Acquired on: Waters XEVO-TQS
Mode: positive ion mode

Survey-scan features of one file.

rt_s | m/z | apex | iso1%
370 | 361.319 | 1.5e7 | -
370 | 360.422 | 1.5e7 | -
370 | 359.846 | 1.2e7 | -
370 | 360.102 | 1.1e7 | -
370 | 360.038 | 1.1e7 | -
370 | 359.718 | 1.1e7 | -
370 | 359.782 | 1.0e7 | -
370 | 359.910 | 9.9e6 | -
370 | 359.654 | 9.7e6 | -
370 | 360.230 | 9.1e6 | -
370 | 73.867 | 8.0e6 | -
370 | 360.294 | 7.8e6 | -
370 | 321.429 | 7.8e6 | -
370 | 73.739 | 7.7e6 | -
370 | 361.703 | 7.0e6 | -
370 | 251.891 | 6.3e6 | -
370 | 362.791 | 6.0e6 | -
370 | 363.112 | 5.9e6 | -
372 | 115.942 | 5.1e7 | -
372 | 116.006 | 5.0e7 | -
372 | 116.070 | 4.7e7 | -
372 | 116.135 | 4.7e7 | -
372 | 115.878 | 4.6e7 | -
372 | 116.199 | 4.5e7 | -
372 | 116.263 | 4.3e7 | -
372 | 115.750 | 4.2e7 | -
372 | 115.814 | 4.2e7 | -
372 | 115.686 | 4.1e7 | -
372 | 116.327 | 4.0e7 | -
372 | 115.622 | 3.3e7 | -
372 | 280.898 | 2.1e7 | -
374 | 326.936 | 8.4e7 | -
374 | 326.871 | 8.2e7 | -
374 | 327.128 | 7.9e7 | -
374 | 326.807 | 7.7e7 | -
374 | 326.615 | 7.6e7 | -
374 | 327.000 | 7.5e7 | -
374 | 327.064 | 7.4e7 | -
374 | 326.679 | 7.3e7 | -
374 | 327.192 | 7.2e7 | -
374 | 326.743 | 7.1e7 | -
374 | 326.551 | 6.4e7 | -
374 | 327.256 | 5.8e7 | -
374 | 326.487 | 5.2e7 | -
374 | 328.920 | 5.2e7 | -
374 | 327.320 | 5.2e7 | -
374 | 328.984 | 5.0e7 | -
374 | 329.048 | 4.6e7 | -
374 | 329.113 | 4.3e7 | -
374 | 329.177 | 4.3e7 | -
374 | 328.856 | 4.2e7 | -
374 | 327.384 | 3.9e7 | -
374 | 328.728 | 3.8e7 | -
374 | 328.792 | 3.8e7 | -
374 | 328.664 | 3.7e7 | -
374 | 328.600 | 3.5e7 | -
374 | 329.241 | 3.4e7 | -
374 | 328.536 | 3.4e7 | -
374 | 329.305 | 3.2e7 | -
374 | 327.448 | 2.5e7 | -
374 | 329.369 | 2.3e7 | -
374 | 327.576 | 1.6e7 | -
376 | 613.380 | 1.1e8 | -
376 | 613.317 | 1.1e8 | -
376 | 657.490 | 1.1e8 | -
376 | 613.252 | 1.0e8 | -
376 | 613.509 | 9.9e7 | -
376 | 611.780 | 9.9e7 | -
376 | 613.444 | 9.8e7 | -
376 | 613.573 | 8.4e7 | -
376 | 657.682 | 6.4e7 | -
376 | 655.762 | 5.1e7 | -
376 | 622.984 | 2.2e7 | -
376 | 623.048 | 1.8e7 | -
378 | 834.054 | 1.1e8 | -
378 | 579.321 | 1.1e8 | -
378 | 833.990 | 1.1e8 | -
378 | 657.554 | 1.1e8 | -
378 | 556.978 | 1.0e8 | -
378 | 579.577 | 1.0e8 | -
378 | 834.438 | 1.0e8 | -
378 | 701.728 | 1.0e8 | -
378 | 557.874 | 1.0e8 | -
378 | 579.257 | 1.0e8 | -
378 | 745.965 | 1.0e8 | -
378 | 557.938 | 9.9e7 | -
378 | 425.281 | 9.9e7 | -
378 | 470.227 | 9.7e7 | -
378 | 790.522 | 9.5e7 | -
378 | 425.409 | 9.4e7 | -
378 | 558.066 | 9.4e7 | -
378 | 492.251 | 9.3e7 | -
378 | 536.171 | 9.2e7 | -
378 | 579.641 | 9.2e7 | -
378 | 425.217 | 8.9e7 | -
378 | 425.345 | 8.9e7 | -
378 | 556.914 | 8.5e7 | -
378 | 470.291 | 8.5e7 | -
378 | 425.473 | 8.5e7 | -
378 | 657.618 | 8.3e7 | -
378 | 424.961 | 8.2e7 | -
378 | 701.856 | 8.0e7 | -
378 | 579.706 | 7.6e7 | -
378 | 579.898 | 7.3e7 | -
378 | 558.130 | 7.0e7 | -
378 | 556.850 | 6.9e7 | -
378 | 657.747 | 5.9e7 | -
378 | 623.496 | 4.6e7 | -
378 | 623.624 | 4.0e7 | -
378 | 623.432 | 3.7e7 | -
378 | 623.176 | 3.4e7 | -
378 | 623.304 | 3.3e7 | -
378 | 623.240 | 3.1e7 | -
378 | 623.112 | 3.1e7 | -
378 | 623.688 | 3.0e7 | -
384 | 144.952 | 4.6e7 | -
384 | 145.080 | 4.5e7 | -
384 | 145.144 | 4.4e7 | -
384 | 146.937 | 2.1e7 | -
384 | 146.745 | 2.0e7 | -
384 | 146.873 | 1.9e7 | -
384 | 147.001 | 1.8e7 | -
384 | 146.489 | 1.7e7 | -
384 | 147.194 | 1.7e7 | -
384 | 145.336 | 1.7e7 | -
384 | 328.472 | 1.1e7 | -
386 | 144.888 | 5.1e7 | -
386 | 144.632 | 4.2e7 | -
386 | 144.504 | 3.0e7 | -
386 | 145.272 | 2.7e7 | -
386 | 144.440 | 2.6e7 | -
386 | 147.065 | 2.2e7 | -
386 | 146.681 | 2.0e7 | -
386 | 146.553 | 1.8e7 | -
386 | 147.258 | 1.5e7 | -
386 | 146.425 | 1.0e7 | -
386 | 252.083 | 7.4e6 | -
391 | 370.859 | 1.9e7 | -
391 | 370.987 | 1.8e7 | -
391 | 371.243 | 1.8e7 | -
391 | 370.923 | 1.8e7 | -
391 | 371.051 | 1.7e7 | -
391 | 371.307 | 1.6e7 | -
391 | 370.795 | 1.6e7 | -
391 | 370.731 | 1.6e7 | -
391 | 371.115 | 1.5e7 | -
391 | 371.179 | 1.5e7 | -
391 | 371.371 | 1.5e7 | -
393 | 278.593 | 1.5e7 | -
393 | 371.435 | 1.3e7 | -
397 | 87.956 | 9.3e7 | -
397 | 88.149 | 9.3e7 | -
397 | 87.828 | 9.2e7 | -
397 | 87.892 | 8.6e7 | -
397 | 87.764 | 8.3e7 | -
397 | 296.970 | 7.5e7 | -
397 | 56.127 | 1.4e7 | -
397 | 55.999 | 1.4e7 | -
397 | 55.871 | 1.4e7 | -
397 | 55.807 | 1.3e7 | -
399 | 319.188 | 2.8e7 | -
399 | 318.932 | 2.7e7 | -
399 | 319.316 | 2.0e7 | -
399 | 319.252 | 1.8e7 | -
399 | 278.657 | 1.7e7 | -
399 | 658.387 | 1.4e7 | -
401 | 654.930 | 9.1e7 | -
401 | 654.802 | 8.9e7 | -
401 | 654.674 | 8.8e7 | -
401 | 654.738 | 8.5e7 | -
401 | 654.866 | 8.3e7 | -
401 | 654.610 | 7.4e7 | -
401 | 654.545 | 6.5e7 | -
401 | 654.481 | 5.0e7 | -
401 | 656.402 | 4.6e7 | -
401 | 655.762 | 3.1e7 | -
401 | 657.811 | 2.7e7 | -
401 | 657.747 | 2.6e7 | -
401 | 658.003 | 2.3e7 | -
401 | 657.939 | 2.3e7 | -
401 | 658.707 | 2.2e7 | -
401 | 658.131 | 2.2e7 | -
401 | 658.067 | 2.1e7 | -
401 | 658.515 | 2.1e7 | -
401 | 279.297 | 1.8e7 | -
401 | 658.451 | 1.8e7 | -
401 | 363.560 | 1.4e7 | -
401 | 659.347 | 1.3e7 | -
403 | 654.994 | 9.4e7 | -
403 | 656.978 | 8.9e7 | -
403 | 655.122 | 8.9e7 | -
403 | 655.058 | 8.8e7 | -
403 | 655.186 | 7.2e7 | -
403 | 657.234 | 7.0e7 | -
403 | 655.250 | 6.4e7 | -
403 | 655.314 | 5.6e7 | -
403 | 657.298 | 5.2e7 | -
403 | 657.362 | 4.5e7 | -
403 | 655.442 | 4.2e7 | -
403 | 655.378 | 4.1e7 | -
